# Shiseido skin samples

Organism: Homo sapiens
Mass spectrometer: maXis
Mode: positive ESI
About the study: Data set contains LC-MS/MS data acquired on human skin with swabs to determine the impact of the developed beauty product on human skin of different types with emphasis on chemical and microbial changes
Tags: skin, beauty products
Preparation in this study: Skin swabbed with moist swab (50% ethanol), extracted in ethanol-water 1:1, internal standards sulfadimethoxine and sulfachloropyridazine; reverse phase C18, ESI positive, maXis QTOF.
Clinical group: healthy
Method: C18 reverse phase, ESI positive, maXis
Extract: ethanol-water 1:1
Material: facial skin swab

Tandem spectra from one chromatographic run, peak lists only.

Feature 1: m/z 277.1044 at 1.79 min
(191.058 85)
(194.905 150)
(198.888 58)
(198.956 78)
(206.877 69)
(212.919 203)
(214.950 67)
(216.939 52)
(217.097 29)
(217.153 40)
(230.933 191)
(231.932 53)
(234.920 58)
(234.957 168)
(235.951 57)
(248.940 281)
(249.066 111)
(249.933 29)
(252.970 133)
(257.963 58)
(258.924 71)
(260.954 56)
(266.946 171)
(267.919 40)
(268.953 64)
(269.917 76)
(275.108 121)
(277.102 999)

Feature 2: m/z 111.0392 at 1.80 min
(87.004 773)
(88.022 999)
(91.019 846)
(97.029 819)

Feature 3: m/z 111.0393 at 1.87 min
(88.023 951)
(91.028 521)
(92.986 538)
(97.026 999)
(109.035 565)

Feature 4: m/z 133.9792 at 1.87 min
(92.853 129)
(107.461 503)
(112.029 651)
(133.978 999)

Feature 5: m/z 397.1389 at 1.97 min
(189.043 33)
(207.055 29)
(209.153 42)
(212.159 28)
(221.078 42)
(232.059 50)
(237.065 51)
(253.028 34)
(263.076 74)
(264.078 26)
(277.933 41)
(279.843 34)
(281.888 53)
(289.094 34)
(298.842 31)
(301.304 42)
(307.111 156)
(308.116 100)
(309.101 63)
(327.880 32)
(329.889 37)
(350.870 41)
(351.132 999)
(352.135 251)
(353.144 75)
(357.862 27)
(368.869 34)
(379.901 37)

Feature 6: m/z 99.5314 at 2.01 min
(79.018 742)
(82.065 175)
(88.022 999)
(89.054 57)
(97.029 645)

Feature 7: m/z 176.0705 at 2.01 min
(100.992 29)
(106.997 78)
(124.998 92)
(129.028 96)
(130.969 83)
(132.042 142)
(140.958 158)
(141.047 95)
(145.017 155)
(145.053 69)
(148.058 83)
(154.055 437)
(154.110 24)
(156.975 275)
(157.965 54)
(158.969 65)
(162.055 51)
(164.042 79)
(168.956 64)
(171.040 59)
(176.070 999)

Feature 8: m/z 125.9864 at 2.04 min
(84.961 340)
(88.953 999)
(88.992 666)
(97.005 415)
(102.969 550)
(106.991 849)
(114.044 700)
(117.017 924)
(120.976 204)
(125.983 279)

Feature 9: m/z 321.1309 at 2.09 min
(136.074 45)
(173.130 28)
(173.874 27)
(181.121 19)
(187.908 27)
(199.085 30)
(205.924 32)
(206.140 26)
(213.888 34)
(223.943 32)
(232.938 39)
(233.066 23)
(234.010 45)
(239.936 30)
(241.944 50)
(250.904 25)
(251.090 21)
(254.874 26)
(261.876 61)
(265.061 28)
(273.092 38)
(275.926 24)
(277.105 50)
(278.935 20)
(295.127 24)
(300.906 22)
(319.135 400)
(321.130 999)

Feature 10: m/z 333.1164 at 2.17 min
(156.111 30)
(201.226 38)
(236.866 33)
(240.915 34)
(246.873 35)
(251.195 41)
(258.894 106)
(275.110 141)
(276.907 29)
(278.899 35)
(295.916 31)
(296.908 81)
(298.893 31)
(299.898 40)
(302.169 31)
(303.183 30)
(307.895 32)
(308.182 33)
(312.925 51)
(312.978 35)
(313.927 52)
(313.960 38)
(314.849 30)
(315.878 31)
(322.883 41)
(329.891 37)
(329.971 32)
(333.115 999)

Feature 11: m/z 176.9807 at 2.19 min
(119.897 20)
(124.088 194)
(133.047 116)
(135.033 234)
(135.116 213)
(140.966 269)
(157.961 140)
(158.968 280)
(161.022 104)
(174.966 160)
(174.985 272)
(176.980 999)

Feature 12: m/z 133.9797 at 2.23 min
(116.971 239)
(124.981 999)
(126.978 774)

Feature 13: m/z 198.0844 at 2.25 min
(116.004 271)
(125.034 268)
(134.943 226)
(145.055 800)
(154.057 180)
(161.097 259)
(163.035 57)
(167.063 361)
(169.050 244)
(170.945 232)
(174.983 334)
(176.071 999)
(176.893 259)
(178.122 262)
(188.972 208)
(192.968 379)
(196.012 171)
(198.085 641)

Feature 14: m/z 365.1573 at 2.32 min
(178.056 18)
(254.872 19)
(255.903 23)
(277.100 20)
(305.155 81)
(321.127 18)
(363.162 882)
(365.158 999)

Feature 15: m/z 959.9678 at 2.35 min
(238.153 11)
(382.915 39)
(442.995 49)
(451.491 65)
(482.049 11)
(505.946 14)
(534.271 28)
(716.781 33)
(750.190 39)
(751.970 27)
(769.976 26)
(781.736 35)
(786.168 52)
(805.607 14)
(805.965 37)
(825.988 33)
(873.807 38)
(902.993 14)
(946.229 33)
(948.612 28)
(949.980 42)
(957.991 89)
(958.048 40)
(958.139 22)
(959.964 999)

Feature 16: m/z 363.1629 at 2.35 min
(153.100 57)
(185.169 61)
(212.923 53)
(213.160 48)
(234.173 60)
(239.237 52)
(241.853 29)
(241.946 75)
(265.865 54)
(274.846 92)
(275.894 43)
(289.894 51)
(291.080 135)
(292.906 37)
(305.163 98)
(307.344 48)
(309.356 80)
(312.064 58)
(314.832 7)
(337.884 50)
(341.898 56)
(345.198 38)
(357.005 39)
(358.950 25)
(361.225 60)
(363.161 999)

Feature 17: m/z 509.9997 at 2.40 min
(95.012 111)
(211.124 117)
(243.944 95)
(245.937 97)
(247.929 147)
(256.975 91)
(315.047 98)
(328.138 91)
(331.880 105)
(354.786 95)
(384.780 107)
(395.481 326)
(412.780 120)
(424.979 115)
(432.950 94)
(434.503 127)
(442.482 253)
(452.818 107)
(454.139 163)
(465.980 144)
(498.317 96)
(498.449 105)
(498.498 579)
(498.996 184)
(507.497 999)
(508.024 111)
(508.146 111)
(508.499 229)

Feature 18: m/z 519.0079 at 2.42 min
(238.954 85)
(247.930 153)
(248.912 72)
(256.969 107)
(321.935 99)
(330.966 110)
(339.015 73)
(348.978 77)
(393.826 86)
(395.485 117)
(396.863 86)
(424.481 81)
(424.988 82)
(433.943 87)
(435.848 85)
(440.785 116)
(442.484 131)
(445.146 110)
(482.042 104)
(489.477 81)
(496.797 100)
(498.495 440)
(507.496 999)
(507.685 94)
(508.002 313)
(509.000 127)
(510.003 171)
(516.514 188)

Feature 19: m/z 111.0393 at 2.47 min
(88.024 999)
(91.025 237)

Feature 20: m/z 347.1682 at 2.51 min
(202.103 38)
(223.846 43)
(229.132 29)
(252.878 37)
(252.917 28)
(258.902 35)
(268.885 33)
(268.906 24)
(269.917 33)
(270.889 32)
(274.844 24)
(276.939 23)
(278.919 46)
(282.856 23)
(290.904 24)
(294.925 15)
(299.914 23)
(305.025 18)
(306.898 30)
(308.898 29)
(309.900 28)
(309.934 23)
(317.193 34)
(328.205 21)
(328.999 23)
(330.165 20)
(345.188 26)
(347.167 999)

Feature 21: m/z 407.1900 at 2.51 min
(210.055 380)
(215.085 236)
(223.932 331)
(224.068 279)
(233.948 242)
(256.886 371)
(266.861 271)
(303.046 242)
(303.094 328)
(314.856 490)
(328.941 328)
(329.912 320)
(342.000 245)
(351.375 230)
(351.871 276)
(356.922 297)
(366.213 348)
(368.894 311)
(370.884 268)
(371.144 219)
(374.844 227)
(375.868 265)
(384.217 245)
(388.907 463)
(397.829 262)
(404.999 253)
(405.212 311)
(407.193 999)

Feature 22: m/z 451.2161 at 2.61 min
(219.018 6)
(242.067 6)
(246.087 8)
(251.083 7)
(319.871 8)
(320.399 7)
(322.899 7)
(327.207 11)
(333.309 6)
(340.845 6)
(342.660 7)
(360.844 10)
(366.341 6)
(378.840 17)
(379.127 10)
(392.844 7)
(393.212 101)
(393.258 7)
(394.206 24)
(407.198 6)
(412.874 6)
(414.863 10)
(415.865 9)
(419.837 6)
(430.883 7)
(432.864 15)
(434.862 9)
(451.215 999)

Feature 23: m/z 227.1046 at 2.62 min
(177.970 50)
(182.969 328)
(184.975 360)
(191.149 180)
(192.937 254)
(197.078 402)
(199.057 299)
(205.091 502)
(205.176 124)
(206.226 234)
(207.965 124)
(209.948 532)
(227.104 999)

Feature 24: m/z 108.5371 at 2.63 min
(90.947 763)
(96.008 999)

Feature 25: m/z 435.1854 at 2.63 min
(227.133 14)
(254.011 18)
(283.895 17)
(286.825 16)
(303.891 14)
(307.163 16)
(308.888 17)
(329.836 26)
(339.847 18)
(340.372 14)
(340.895 14)
(341.859 19)
(359.142 17)
(363.171 21)
(365.847 18)
(377.177 147)
(378.179 38)
(386.899 14)
(389.373 23)
(394.852 15)
(398.358 16)
(414.901 20)
(416.164 27)
(416.846 16)
(422.135 19)
(428.846 14)
(433.283 14)
(435.184 999)

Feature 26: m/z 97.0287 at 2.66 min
(79.000 999)

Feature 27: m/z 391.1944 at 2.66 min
(149.025 159)
(180.112 114)
(219.022 124)
(231.946 131)
(243.865 138)
(267.858 142)
(280.953 184)
(292.971 128)
(300.867 125)
(307.913 118)
(308.912 162)
(314.852 134)
(317.849 140)
(330.998 111)
(343.233 112)
(351.876 198)
(354.894 142)
(356.875 128)
(361.876 209)
(366.869 174)
(370.878 159)
(372.898 127)
(373.219 138)
(381.053 142)
(388.894 228)
(389.184 117)
(389.260 120)
(391.194 999)

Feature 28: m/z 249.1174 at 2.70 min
(136.927 17)
(145.015 14)
(161.066 16)
(176.906 24)
(183.075 30)
(186.920 18)
(189.042 42)
(189.089 33)
(196.084 16)
(203.924 15)
(204.079 26)
(205.091 121)
(207.050 18)
(208.949 18)
(209.949 16)
(212.919 19)
(213.046 14)
(214.913 21)
(218.098 15)
(225.074 30)
(227.105 106)
(228.105 17)
(229.910 20)
(230.955 15)
(233.070 45)
(238.918 19)
(239.930 18)
(249.118 999)

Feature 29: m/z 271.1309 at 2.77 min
(147.049 7)
(161.065 37)
(174.074 9)
(183.078 17)
(189.044 28)
(193.057 8)
(196.089 22)
(199.936 9)
(205.088 22)
(207.056 24)
(215.062 16)
(216.950 10)
(218.099 11)
(219.078 11)
(220.100 8)
(227.105 58)
(231.061 8)
(231.939 11)
(233.069 67)
(234.029 8)
(234.926 7)
(234.954 39)
(249.118 140)
(250.118 8)
(251.081 29)
(252.960 25)
(259.091 8)
(271.129 999)

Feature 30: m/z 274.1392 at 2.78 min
(89.061 76)
(149.042 67)
(165.019 53)
(169.026 76)
(185.071 58)
(193.064 137)
(199.936 58)
(201.183 56)
(207.087 51)
(216.938 91)
(217.107 54)
(218.938 59)
(219.078 131)
(220.102 58)
(234.962 54)
(234.985 68)
(242.921 82)
(245.910 50)
(250.941 72)
(251.113 105)
(252.955 117)
(254.052 66)
(254.927 51)
(257.970 82)
(264.132 76)
(270.973 55)
(272.126 54)
(274.137 999)
